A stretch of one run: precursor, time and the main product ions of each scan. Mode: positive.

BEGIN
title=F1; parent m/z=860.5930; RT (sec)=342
m/z,Abundance
184.0751,13
207.9987,8
262.0533,7
262.2534,10
264.2675,13
308.3052,5
582.5669,10
599.5518,7
600.5428,18
600.5681,25
653.5472,5
657.5930,7
675.5379,73
675.6296,17
762.6177,100
773.5679,11
780.6350,38
800.4727,13
END

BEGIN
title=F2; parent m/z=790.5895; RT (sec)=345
m/z,Abundance
603.5333,22
604.5370,31
605.5390,100
END

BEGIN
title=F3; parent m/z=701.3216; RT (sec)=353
m/z,Abundance
124.9957,3
184.0728,72
252.2672,4
264.2682,18
265.2714,16
503.4916,14
521.5129,37
539.5227,9
560.4761,3
603.5159,9
682.5620,10
683.5682,100
699.3164,7
END

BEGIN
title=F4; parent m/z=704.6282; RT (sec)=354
m/z,Abundance
86.0984,4
125.0003,11
184.0730,100
184.9617,5
185.0754,42
686.5668,19
702.3321,7
END

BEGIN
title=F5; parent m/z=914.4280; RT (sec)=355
m/z,Abundance
637.5544,23
729.5792,9
751.2879,5
869.3706,100
891.3601,3
897.5830,9
914.4291,90
END

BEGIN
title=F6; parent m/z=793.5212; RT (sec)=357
m/z,Abundance
184.0731,62
185.0761,8
369.3494,8
370.3541,23
371.3587,16
405.3922,10
406.3974,8
591.5361,12
603.5330,11
604.5387,40
606.5452,16
607.5456,9
608.5541,25
651.5340,7
652.5361,100
706.5339,39
775.5497,10
776.5487,10
END

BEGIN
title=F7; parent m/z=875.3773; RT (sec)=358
m/z,Abundance
184.0710,1
575.5015,1
576.5062,1
577.5164,1
578.5170,1
591.5337,2
601.5225,1
602.5233,2
603.5295,4
614.5555,2
615.5668,7
689.6464,3
690.6453,18
777.6431,7
778.6155,3
788.5399,4
795.6345,4
875.3777,100
END

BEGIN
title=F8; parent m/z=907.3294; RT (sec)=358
m/z,Abundance
629.5485,24
630.5524,100
890.5813,22
907.3303,19
END

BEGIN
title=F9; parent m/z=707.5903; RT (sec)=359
m/z,Abundance
125.0006,7
184.0737,100
185.0764,40
578.5241,33
705.2841,8
END

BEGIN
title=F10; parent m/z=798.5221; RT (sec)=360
m/z,Abundance
184.0752,1
207.9984,6
262.2529,1
591.5347,4
600.5732,2
613.5492,10
618.5855,3
700.5463,1
711.4858,1
711.5146,1
740.5277,1
780.6349,10
798.5297,100
END

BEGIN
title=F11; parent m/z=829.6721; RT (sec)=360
m/z,Abundance
184.0734,21
339.2884,1
629.5533,1
630.5535,3
643.5460,1
644.5455,1
646.4927,3
649.6222,1
742.4202,2
742.5483,1
769.4753,2
770.4805,3
811.6712,3
829.6791,100
END

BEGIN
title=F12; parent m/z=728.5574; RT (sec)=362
m/z,Abundance
146.9815,15
184.0728,4
308.2951,6
339.2891,9
390.2735,3
523.4714,32
545.4537,60
587.5049,11
669.4460,100
706.5392,3
710.5818,6
END

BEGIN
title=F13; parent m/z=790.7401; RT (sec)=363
m/z,Abundance
184.0732,81
369.3513,41
404.3870,20
603.5328,11
604.5376,13
605.5427,100
649.5171,85
707.5379,9
732.5516,74
END

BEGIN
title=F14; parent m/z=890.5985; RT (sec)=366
m/z,Abundance
613.5537,63
630.5479,3
705.5804,100
790.6571,3
792.6611,7
832.5844,3
873.5832,27
890.5922,82
END

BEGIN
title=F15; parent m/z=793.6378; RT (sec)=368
m/z,Abundance
184.0730,18
606.5506,6
607.5522,4
608.5571,17
624.5030,4
652.5247,6
706.5355,100
734.5558,5
735.5601,24
END

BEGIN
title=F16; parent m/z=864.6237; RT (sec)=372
m/z,Abundance
184.0731,11
622.6118,4
679.5654,17
766.6456,5
784.6611,4
806.5681,100
END

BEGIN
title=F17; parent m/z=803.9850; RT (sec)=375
m/z,Abundance
184.0737,100
185.0778,13
587.5529,18
605.5479,41
605.6167,10
617.5434,17
618.5605,33
618.5860,11
619.5547,10
621.4709,17
621.5086,22
641.6169,15
716.5352,13
758.5770,47
783.5799,18
784.5609,12
784.5920,16
785.6344,31
END

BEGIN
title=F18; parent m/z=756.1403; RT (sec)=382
m/z,Abundance
124.9996,5
184.0723,81
262.2522,14
339.2843,6
480.3165,5
558.5200,34
560.5353,9
572.4846,5
576.5405,27
614.5232,12
696.4807,8
697.4655,13
733.5432,13
734.5599,11
738.5832,100
753.5787,4
754.1517,9
754.5312,17
END

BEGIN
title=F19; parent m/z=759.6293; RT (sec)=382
m/z,Abundance
86.0976,4
124.9999,10
184.0729,100
184.9621,5
185.0750,41
497.3435,4
757.1503,16
END

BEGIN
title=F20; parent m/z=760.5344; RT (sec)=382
m/z,Abundance
124.9994,5
184.0727,100
185.0757,47
186.0775,22
385.2728,6
758.1424,11
END

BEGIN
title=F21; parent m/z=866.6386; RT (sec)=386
m/z,Abundance
184.0734,10
681.5812,96
725.5486,13
808.5856,100
END

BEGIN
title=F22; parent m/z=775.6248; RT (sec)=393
m/z,Abundance
184.0736,6
292.2993,3
338.3051,14
339.2908,100
340.2928,85
385.2728,60
386.2773,70
390.2748,36
391.2798,32
436.2812,7
437.2829,8
507.2953,4
508.2828,4
509.2846,5
590.5579,12
634.5240,40
717.5711,3
757.5433,10
END

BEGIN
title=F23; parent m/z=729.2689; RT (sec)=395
m/z,Abundance
264.2683,21
265.2703,12
530.5309,3
531.5304,9
548.5371,10
549.5427,37
567.5567,6
710.5856,13
711.5929,100
END

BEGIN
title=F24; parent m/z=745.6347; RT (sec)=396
m/z,Abundance
184.0729,41
185.0778,5
236.2362,4
264.2676,11
265.2693,6
535.5266,5
546.5239,7
547.5249,32
548.5387,3
549.5439,3
564.5337,6
565.5361,35
604.5270,18
630.5542,10
710.5945,10
727.5902,100
728.6038,7
END

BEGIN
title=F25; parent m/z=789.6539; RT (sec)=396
m/z,Abundance
184.0730,40
185.0757,4
589.5577,5
592.5687,5
603.5358,12
604.5333,100
605.5565,4
731.5993,92
754.6000,4
772.5822,6
772.6288,6
END

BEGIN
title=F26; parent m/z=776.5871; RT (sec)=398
m/z,Abundance
184.0726,7
339.2920,5
340.2923,5
385.2732,54
386.2765,100
387.2813,76
390.2757,41
391.2795,50
392.2824,28
509.2840,7
510.2895,6
591.5687,46
633.5211,5
634.5273,8
635.5320,77
718.5728,16
758.5361,9
774.0710,4
END

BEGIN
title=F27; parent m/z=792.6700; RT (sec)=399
m/z,Abundance
124.9990,3
184.0730,100
264.2689,6
605.5486,3
606.5544,5
607.5546,23
612.6061,4
651.5330,39
734.5679,55
790.0564,6
792.6674,11
END

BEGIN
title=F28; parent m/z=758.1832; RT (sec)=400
m/z,Abundance
184.0738,100
185.0765,4
339.2917,5
480.3075,4
726.5450,6
734.5729,4
756.5501,5
END

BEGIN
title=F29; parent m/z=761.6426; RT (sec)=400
m/z,Abundance
86.0983,4
125.0007,11
184.0738,100
184.8568,4
184.9627,6
185.0759,40
497.3446,4
759.1606,17
END

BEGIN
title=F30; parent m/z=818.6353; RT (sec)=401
m/z,Abundance
184.0739,38
677.5477,15
735.5745,3
760.5862,100
END

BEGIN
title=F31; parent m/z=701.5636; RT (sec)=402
m/z,Abundance
311.2578,91
312.2616,97
313.2736,49
314.2763,48
337.2726,22
338.2756,20
339.2878,17
340.2906,17
362.2452,8
364.2597,9
365.2633,8
388.2621,24
389.2641,27
390.2760,51
391.2797,50
559.5068,8
560.5098,100
683.5197,12
END

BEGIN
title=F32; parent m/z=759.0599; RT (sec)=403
m/z,Abundance
125.0007,4
184.0724,100
185.0779,7
337.2674,3
339.2874,13
388.2668,3
480.3150,4
481.3135,5
726.5291,9
727.5477,6
734.5973,4
735.5563,6
740.6018,7
741.6207,5
756.5088,4
756.5484,7
757.5345,5
759.0530,4
END

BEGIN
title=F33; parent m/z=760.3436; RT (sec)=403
m/z,Abundance
86.0977,5
124.9995,12
184.0723,100
184.8579,10
184.9656,6
185.0642,9
185.1675,8
478.3282,3
496.3379,11
504.3427,5
577.5159,4
758.1573,29
END

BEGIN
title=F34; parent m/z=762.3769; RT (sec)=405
m/z,Abundance
124.9997,6
184.0727,100
185.0755,45
186.0771,21
760.1569,10
END

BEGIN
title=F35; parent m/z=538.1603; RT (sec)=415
m/z,Abundance
147.0659,7
149.0637,4
207.0394,3
264.2657,4
267.0216,7
281.0518,30
282.0522,11
283.0470,39
328.9673,8
342.0172,3
343.0180,9
415.0246,5
416.0345,4
417.0424,21
505.1050,36
521.1266,9
521.1442,12
538.1616,100
END

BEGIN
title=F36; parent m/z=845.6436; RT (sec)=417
m/z,Abundance
659.5966,14
660.5989,100
787.6030,9
END

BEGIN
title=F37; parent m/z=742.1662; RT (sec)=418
m/z,Abundance
184.0740,4
264.2668,19
278.2840,7
282.2838,3
341.3040,3
544.5444,9
562.5535,33
580.5676,7
601.5188,14
627.5328,24
724.6028,100
725.5032,7
END

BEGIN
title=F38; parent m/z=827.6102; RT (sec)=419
m/z,Abundance
184.0725,10
225.1001,4
603.5329,100
627.5307,5
628.5398,6
630.5861,5
647.6160,16
665.6309,14
726.5394,11
728.5648,3
768.5526,6
769.5590,4
792.6282,30
809.6649,28
810.6124,3
810.6474,13
END

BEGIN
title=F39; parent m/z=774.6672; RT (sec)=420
m/z,Abundance
184.0735,84
265.2702,4
313.2740,51
339.2897,56
576.5621,9
577.5184,100
593.5698,4
594.5760,19
595.5289,30
612.5884,22
756.6242,33
757.5819,3
772.1174,6
END

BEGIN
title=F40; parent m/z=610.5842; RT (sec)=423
m/z,Abundance
59.0632,8
252.2687,6
264.2681,25
282.2779,4
283.2632,6
311.2582,3
312.2589,6
313.2654,3
337.2722,4
338.2793,7
339.2829,5
534.5253,2
562.5636,5
574.5598,13
575.4901,21
592.5664,40
593.5019,6
610.5804,100
END

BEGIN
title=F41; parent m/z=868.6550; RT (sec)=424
m/z,Abundance
184.0737,7
397.3701,5
683.5934,100
810.5982,56
END

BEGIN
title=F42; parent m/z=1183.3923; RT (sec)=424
m/z,Abundance
289.1506,6
614.3160,11
713.3951,6
937.1003,9
993.6291,6
993.6591,6
994.1428,6
1014.5367,5
1050.1720,5
1087.6700,6
1120.3594,25
1120.4075,5
1120.6978,26
1123.7155,8
1173.2518,5
1177.7124,8
1178.0441,11
1183.3811,100
END

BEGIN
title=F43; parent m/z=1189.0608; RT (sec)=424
m/z,Abundance
289.1497,7
614.3234,5
786.3826,5
993.6449,5
1050.1791,9
1087.6699,5
1120.3574,26
1120.6945,25
1123.7312,4
1139.3635,6
1161.6328,4
1173.2595,7
1177.7078,11
1178.0154,4
1178.0505,5
1183.3789,100
1183.7167,77
1189.0563,23
END

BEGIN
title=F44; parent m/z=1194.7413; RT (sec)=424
m/z,Abundance
289.1511,9
937.1097,6
993.6520,10
1050.1731,6
1087.3373,7
1087.6552,6
1120.3624,30
1120.6903,32
1123.7247,6
1124.2321,6
1173.2612,11
1177.3672,6
1177.7054,6
1177.7319,6
1183.3822,91
1183.7178,100
1189.0719,7
1189.3871,11
END

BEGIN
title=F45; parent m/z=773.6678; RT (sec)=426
m/z,Abundance
252.2688,4
264.2690,18
265.2723,14
563.5591,12
574.5557,12
575.5585,51
577.5735,8
592.5659,14
593.5692,63
611.5803,7
755.6207,100
END

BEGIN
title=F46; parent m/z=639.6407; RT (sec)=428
m/z,Abundance
88.1131,44
252.2782,2
261.1231,2
264.2668,9
360.3238,3
534.5204,23
552.5102,4
552.5434,5
586.5818,2
621.5941,2
639.6440,100
END

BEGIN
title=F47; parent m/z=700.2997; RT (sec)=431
m/z,Abundance
67.0575,5
264.2600,9
309.2396,26
311.2569,100
313.2823,20
337.2722,32
339.2827,3
388.2565,26
388.2774,4
390.2777,70
392.2842,15
427.2993,8
559.4996,41
665.5021,19
682.5020,15
698.3058,10
END

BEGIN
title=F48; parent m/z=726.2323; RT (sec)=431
m/z,Abundance
120.9646,4
335.2553,24
337.2748,30
339.2892,100
363.2887,7
364.2495,4
388.2592,60
390.2842,16
392.2963,7
462.2890,8
563.5590,3
585.5200,36
585.5427,17
611.5249,4
682.4860,9
683.4861,20
683.5192,7
708.5538,6
END

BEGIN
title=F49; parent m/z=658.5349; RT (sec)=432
m/z,Abundance
121.1003,7
133.1036,4
203.1830,5
269.2339,20
311.0509,16
311.2526,13
313.2853,6
337.2711,65
339.2836,21
339.2998,12
359.2569,6
361.2718,18
528.4694,26
623.5114,30
641.4822,6
641.5062,44
641.5298,11
658.5344,100
END

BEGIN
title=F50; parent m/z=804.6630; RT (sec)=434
m/z,Abundance
184.0734,12
415.3189,3
417.3358,6
663.5674,5
746.6013,100
END

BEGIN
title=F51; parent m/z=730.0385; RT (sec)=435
m/z,Abundance
292.3002,5
293.3035,4
339.2896,95
340.2932,100
341.2959,10
390.2769,52
391.2805,52
392.2826,6
462.2990,6
463.3017,8
587.5414,5
588.5424,48
589.5468,10
711.5526,7
END

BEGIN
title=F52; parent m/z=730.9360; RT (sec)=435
m/z,Abundance
292.2998,4
293.3027,4
339.2894,63
340.2925,100
341.2954,62
390.2758,33
391.2798,52
392.2825,33
463.3000,6
464.3043,7
587.5400,5
588.5427,7
589.5457,55
712.5538,8
END

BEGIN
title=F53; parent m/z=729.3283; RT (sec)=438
m/z,Abundance
292.2991,5
293.3026,4
305.2833,3
306.2864,3
337.2732,8
338.2765,7
339.2883,100
340.2921,86
390.2758,70
391.2794,63
392.2916,5
393.2951,4
462.2964,9
463.3006,10
587.5360,12
588.5408,71
711.5488,11
727.2328,4
END

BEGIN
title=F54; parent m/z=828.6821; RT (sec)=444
m/z,Abundance
264.2685,14
600.6165,3
630.6209,15
631.6094,3
647.6044,3
648.6272,50
665.6315,3
666.6373,44
685.6068,9
768.5096,4
769.5069,4
793.6548,4
793.6818,4
810.6721,89
811.6683,5
828.6867,100
END

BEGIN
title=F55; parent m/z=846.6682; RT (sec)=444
m/z,Abundance
184.0729,5
661.6101,100
788.6145,44
END

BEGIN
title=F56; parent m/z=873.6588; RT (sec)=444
m/z,Abundance
687.6254,11
688.6299,100
END

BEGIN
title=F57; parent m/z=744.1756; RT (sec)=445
m/z,Abundance
184.0719,42
339.2942,6
340.2967,5
603.5353,100
629.5425,17
END

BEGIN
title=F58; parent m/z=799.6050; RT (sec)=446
m/z,Abundance
184.0739,83
262.2526,12
263.2557,5
444.2849,11
601.5745,20
602.5845,14
618.5826,6
619.5853,36
620.5920,4
627.5339,5
637.5969,5
658.5771,9
751.5173,5
764.6425,39
781.6373,100
782.6508,53
788.6158,33
789.6274,4
END

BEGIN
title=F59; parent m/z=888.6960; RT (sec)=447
m/z,Abundance
184.0730,13
507.3668,1
598.5811,1
610.5873,1
628.5934,1
689.6431,1
703.6265,1
788.6179,9
789.6146,10
790.6201,1
790.6616,2
828.5286,1
828.5792,1
885.8513,1
888.6947,100
END

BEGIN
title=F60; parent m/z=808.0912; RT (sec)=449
m/z,Abundance
262.2531,10
264.2686,13
610.5930,13
628.6030,44
646.6125,7
790.6549,100
808.0899,4
END

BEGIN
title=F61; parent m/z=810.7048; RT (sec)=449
m/z,Abundance
262.2523,6
263.2561,6
264.2675,8
265.2716,7
605.5480,5
611.5942,4
612.5983,11
627.5312,15
628.6012,5
629.6057,11
630.6111,40
648.6255,16
751.5241,21
792.6614,100
END

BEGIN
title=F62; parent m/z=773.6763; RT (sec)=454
m/z,Abundance
184.0734,100
631.5645,6
632.5683,78
755.6425,16
END

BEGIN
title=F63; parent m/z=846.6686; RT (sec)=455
m/z,Abundance
184.0733,12
661.6116,57
788.6148,100
END

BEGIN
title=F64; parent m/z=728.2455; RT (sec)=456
m/z,Abundance
305.2838,3
337.2745,4
339.2877,100
390.2759,55
462.2941,6
587.5415,32
710.5549,4
END

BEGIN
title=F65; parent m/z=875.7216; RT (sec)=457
m/z,Abundance
184.0725,9
688.6368,4
690.6414,15
788.6138,100
END

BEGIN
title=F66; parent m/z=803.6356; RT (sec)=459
m/z,Abundance
184.0732,9
264.2679,7
265.2711,8
266.2756,4
603.5820,11
604.5937,9
605.5967,21
606.5512,8
621.6002,9
622.6017,12
623.6061,24
641.6208,6
783.6505,4
784.6541,5
785.6590,100
END

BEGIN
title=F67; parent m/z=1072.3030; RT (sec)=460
m/z,Abundance
221.0774,1
281.0478,2
341.0152,7
355.0681,10
371.1004,14
415.0462,2
429.0929,9
445.1106,3
445.1309,5
503.1037,4
519.1255,2
577.1103,3
577.1408,1
664.4269,1
665.4406,1
788.6375,1
1037.2555,13
1072.3066,100
END

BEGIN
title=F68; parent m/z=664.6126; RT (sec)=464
m/z,Abundance
252.2646,6
264.2693,34
282.2773,3
496.2649,10
549.4826,3
552.3434,5
607.4114,4
608.3779,5
608.4015,4
616.5917,9
628.5848,12
628.6174,23
629.5466,4
646.6124,100
664.6218,31
END

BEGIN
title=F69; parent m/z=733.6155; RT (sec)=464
m/z,Abundance
295.3200,5
308.3034,6
309.3044,5
339.2887,44
340.2926,100
341.2960,91
342.2978,41
392.2930,23
393.2957,51
394.2988,51
395.3006,24
463.3044,4
464.3016,7
465.3096,5
590.5579,13
591.5595,12
592.5656,62
715.5766,8
END

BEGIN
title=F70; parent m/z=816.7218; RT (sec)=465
m/z,Abundance
184.0735,100
185.0762,42
186.0779,28
187.0811,3
798.6757,12
814.0888,5
END

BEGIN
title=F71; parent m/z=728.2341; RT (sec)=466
m/z,Abundance
305.2794,3
337.2739,4
339.2897,100
390.2758,56
462.2964,9
587.5377,33
710.5458,5
END

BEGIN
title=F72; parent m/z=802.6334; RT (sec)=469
m/z,Abundance
184.0732,15
604.6023,3
605.6036,2
622.6113,40
640.6212,58
767.6544,7
784.6605,2
785.6612,6
802.6395,100
END

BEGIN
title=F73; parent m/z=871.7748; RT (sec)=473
m/z,Abundance
184.0735,18
766.6534,4
795.6743,3
813.6821,100
END

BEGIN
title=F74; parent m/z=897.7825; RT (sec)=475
m/z,Abundance
88.1123,3
184.0742,5
207.9969,2
262.2541,2
264.2705,4
612.6135,2
630.6176,17
648.6216,4
690.6396,2
711.6214,3
712.6357,16
780.6691,2
792.6680,47
796.6721,10
810.6779,25
837.6389,2
839.6999,25
897.7784,100
END

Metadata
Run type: pooled QC
Study: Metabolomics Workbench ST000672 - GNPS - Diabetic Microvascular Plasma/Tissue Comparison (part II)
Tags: Metabolomics Workbench, ST000672, MS analysis
